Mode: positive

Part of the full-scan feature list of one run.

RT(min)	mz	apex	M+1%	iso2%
7.17	622.440	2.3e3	-	-
7.18	234.037	6.5e3	-	-
7.18	372.267	4.5e3	-	-
7.18	732.545	2.7e3	-	-
7.18	236.073	2.5e3	-	-
7.18	505.231	2.4e3	-	-
7.18	273.917	2.3e3	-	-
7.18	692.479	2.1e3	40	-
7.18	592.468	2.0e3	-	-
7.18	810.591	8.3e3	-	-
7.18	744.581	3.7e3	-	-
7.18	284.910	3.1e3	-	-
7.18	365.133	2.3e3	-	-
7.19	69.994	6.2e3	-	-
7.19	261.130	5.9e3	-	-
7.19	133.063	5.4e3	-	-
7.19	167.012	4.8e3	-	-
7.19	111.091	2.8e3	-	-
7.19	422.277	2.3e3	-	-
7.19	768.573	2.1e3	-	-
7.19	238.943	2.9e3	-	-
7.19	727.561	2.7e3	-	-
7.19	247.167	2.3e3	-	-
7.19	230.141	2.3e3	-	-
7.20	388.392	5.7e3	26	-
7.20	832.586	3.4e3	-	-
7.20	517.389	2.4e3	-	-
7.20	648.464	2.9e3	-	-
7.20	561.411	2.0e3	-	-
7.21	437.191	4.1e3	-	-
7.21	502.492	2.0e3	53	-
7.22	243.883	2.7e3	-	-
7.22	177.113	2.1e3	-	-
7.23	384.310	3.6e3	-	-
7.23	305.154	3.0e3	-	-
7.23	909.544	2.6e3	-	-
7.23	220.026	2.4e3	-	-
7.23	255.942	2.0e3	-	-
7.24	744.591	4.7e3	-	-
7.24	560.410	4.5e3	42	-
7.24	844.527	2.4e3	-	-
7.24	502.333	2.4e3	-	-
7.24	305.159	2.7e3	-	-
7.24	747.607	2.6e3	-	-
7.25	166.104	4.2e3	-	-
7.25	577.516	4.7e3	49	-
7.25	399.268	2.5e3	-	-
7.25	517.393	2.1e3	-	-
7.26	450.288	5.1e3	-	-
7.26	504.345	4.2e3	-	-
7.26	236.070	2.8e3	-	-
7.26	604.536	2.7e3	-	-
7.26	757.558	2.7e3	-	-
7.26	230.141	2.6e3	-	-
7.26	485.110	4.0e3	42	33
7.26	479.331	2.8e3	-	-
7.26	374.300	2.7e3	-	-
7.26	548.404	2.4e3	-	-
7.27	406.262	5.6e3	-	-
7.27	422.272	2.5e3	-	-
7.27	794.590	2.4e3	-	-
7.27	597.341	2.0e3	-	-
7.27	411.773	2.0e3	-	-
7.27	163.097	2.9e3	-	-
7.27	413.788	2.9e3	-	-
7.27	273.149	2.5e3	-	-
7.27	622.446	2.1e3	-	-
7.28	354.283	3.9e3	-	-
7.28	414.272	2.4e3	-	-
7.28	731.536	2.4e3	-	-
7.28	670.420	2.3e3	-	-
7.28	561.416	2.0e3	-	-
7.28	245.096	2.0e3	-	-
7.29	605.546	7.3e3	-	-
7.29	340.391	5.0e3	-	-
7.29	578.413	2.4e3	-	-
7.29	190.107	2.3e3	-	-
7.29	833.583	2.0e3	-	-
7.30	280.098	3.2e3	-	-
7.30	648.462	3.0e3	-	-
7.30	812.604	2.9e3	-	-
7.30	465.240	2.4e3	-	-
7.30	538.345	4.7e3	-	-
7.30	384.306	3.9e3	-	-
7.30	506.360	3.1e3	-	-
7.30	270.279	2.2e3	-	-
7.30	599.499	2.1e3	-	-
7.30	796.517	1.9e3	-	-
7.31	450.298	6.2e3	-	-
7.31	443.252	4.5e3	-	-
7.31	166.108	4.1e3	-	-
7.31	460.268	3.3e3	-	-
7.31	344.297	2.1e3	-	-
7.31	592.478	2.1e3	-	-
7.31	599.505	2.0e3	-	-
7.31	670.428	2.0e3	-	-
7.31	427.304	4.7e3	-	-
7.31	357.138	3.9e3	-	-
7.31	380.261	2.3e3	-	-
7.32	489.360	6.0e3	-	-
7.32	400.272	5.1e3	-	-
7.32	811.592	4.1e3	-	-
7.32	625.516	2.4e3	54	-
7.32	216.086	2.3e3	-	-
7.32	177.111	2.3e3	-	-
7.32	753.538	2.2e3	-	-
7.32	392.782	2.0e3	-	-
7.32	526.432	2.2e3	-	-
7.33	752.523	5.9e3	-	-
7.33	305.154	3.2e3	-	-
7.33	243.883	3.0e3	-	-
7.33	473.363	2.7e3	-	-
7.33	230.141	2.4e3	-	-
7.33	622.447	2.0e3	-	-
7.33	399.258	2.7e3	-	-
7.33	505.319	2.0e3	-	-
7.34	284.913	3.8e3	-	-
7.34	473.367	2.6e3	-	-
7.34	517.388	2.1e3	-	-
7.35	357.135	4.0e3	23	-
7.35	311.255	3.4e3	-	-
7.35	601.515	3.1e3	-	-
7.35	868.542	2.2e3	-	-
7.35	702.540	2.1e3	-	-
7.35	166.104	4.1e3	-	-
7.36	411.768	2.0e3	-	-
7.36	425.214	4.8e3	-	-
7.37	489.362	5.8e3	-	-
7.37	338.340	3.7e3	-	-
7.37	757.554	3.6e3	-	-
7.37	138.980	3.0e3	-	-
7.37	460.266	2.9e3	-	-
7.37	241.884	2.5e3	-	-
7.37	156.044	2.2e3	-	-
7.38	669.412	5.7e3	-	-
7.38	625.524	2.3e3	-	-
7.38	247.163	2.4e3	-	-
7.39	372.272	5.0e3	-	-
7.39	217.104	8.5e3	-	-
7.39	706.589	3.9e3	-	-
7.39	601.521	3.2e3	-	-
7.39	230.138	2.4e3	-	-
7.39	156.040	2.0e3	-	-
7.40	560.418	4.4e3	-	-
7.40	604.435	4.4e3	-	-
7.40	731.535	3.7e3	-	-
7.40	829.557	2.0e3	-	-
7.40	400.269	4.8e3	68	-
7.40	461.290	3.5e3	32	-
7.41	628.536	3.8e3	-	-
7.41	461.279	3.0e3	-	-
7.41	592.468	2.6e3	-	-
7.41	190.105	2.6e3	-	-
7.41	216.083	2.4e3	-	-
7.41	344.288	2.3e3	-	-
7.41	355.284	2.5e3	-	-
7.41	578.421	2.2e3	-	-
7.41	578.522	2.2e3	-	-
7.42	261.130	7.1e3	-	-
7.42	163.100	3.0e3	-	-
7.42	413.785	2.3e3	-	-
7.42	752.522	7.3e3	-	-
7.42	354.280	4.3e3	-	-
7.42	339.286	3.0e3	-	-
7.43	383.201	4.0e3	-	-
7.43	833.583	2.6e3	-	-
7.43	625.519	2.5e3	44	-
7.43	400.274	4.2e3	-	-
7.44	284.910	4.5e3	-	-
7.44	732.555	3.5e3	-	-
7.44	305.155	3.3e3	-	-
7.44	413.792	2.2e3	-	-
7.44	218.151	3.1e3	-	-
7.44	753.541	3.1e3	-	-
7.45	182.961	5.2e3	-	-
7.45	796.518	2.9e3	-	-
7.45	344.294	2.0e3	-	-
7.46	229.141	6.6e3	-	-
7.46	190.109	2.7e3	-	-
7.46	599.501	2.4e3	-	-
7.46	834.598	2.4e3	-	-
7.46	271.154	2.2e3	-	-
7.46	261.127	6.8e3	-	-
7.46	578.413	2.6e3	-	-
7.47	149.082	6.2e3	-	-
7.47	218.148	4.0e3	-	-
7.47	230.141	3.0e3	-	-
7.47	829.550	2.5e3	-	-
7.47	702.546	2.3e3	-	-
7.48	516.385	6.2e3	-	-
7.48	604.538	3.1e3	-	-
7.48	796.623	2.7e3	-	-
7.48	702.536	2.3e3	-	-
7.48	824.552	2.2e3	-	-
7.48	383.206	4.2e3	-	-
7.48	578.520	3.2e3	-	-
7.49	220.020	2.7e3	-	-
7.49	414.271	2.4e3	-	-
7.49	504.345	4.6e3	-	-
7.49	177.112	2.2e3	-	-
